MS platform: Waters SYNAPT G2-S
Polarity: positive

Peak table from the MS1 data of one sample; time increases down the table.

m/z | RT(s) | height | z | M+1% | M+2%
347.290 | 601 | 5.9e2 | - | - | -
637.245 | 601 | 2.9e2 | - | - | -
391.156 | 601 | 2.4e2 | - | - | -
273.093 | 605 | 2.1e3 | - | - | -
289.123 | 605 | 1.9e3 | - | - | -
377.207 | 605 | 1.5e3 | - | - | -
165.113 | 605 | 1.0e3 | - | - | -
176.118 | 605 | 8.9e2 | - | - | -
148.112 | 605 | 7.4e2 | - | - | -
218.107 | 605 | 6.2e2 | - | - | -
178.134 | 605 | 5.6e2 | - | - | -
220.111 | 605 | 5.5e2 | - | - | -
239.088 | 605 | 5.5e2 | - | - | -
174.082 | 605 | 4.2e2 | - | - | -
350.252 | 605 | 3.8e2 | - | - | -
121.040 | 605 | 3.5e2 | - | - | -
204.148 | 605 | 3.3e2 | - | - | -
273.131 | 605 | 3.2e2 | - | - | -
173.107 | 605 | 3.1e2 | - | - | -
461.139 | 605 | 2.6e2 | - | - | -
243.119 | 610 | 9.2e2 | - | - | -
382.315 | 610 | 7.0e2 | - | - | -
274.167 | 610 | 3.6e2 | - | - | -
368.425 | 610 | 3.5e2 | - | - | -
100.076 | 610 | 3.3e2 | - | - | -
155.154 | 610 | 3.0e2 | - | - | -
406.173 | 610 | 2.7e2 | - | - | -
452.825 | 610 | 2.4e2 | - | - | -
204.113 | 610 | 2.3e2 | - | - | -
284.293 | 613 | 2.6e3 | - | - | -
213.109 | 613 | 1.3e3 | - | - | -
271.186 | 613 | 8.9e2 | - | - | -
421.146 | 613 | 6.9e2 | - | - | -
383.316 | 613 | 6.5e2 | - | - | -
401.138 | 613 | 4.2e2 | - | - | -
609.259 | 613 | 3.9e2 | - | - | -
493.223 | 613 | 3.9e2 | - | - | -
229.156 | 613 | 3.8e2 | - | - | -
229.105 | 613 | 3.4e2 | - | - | -
204.124 | 613 | 3.4e2 | - | - | -
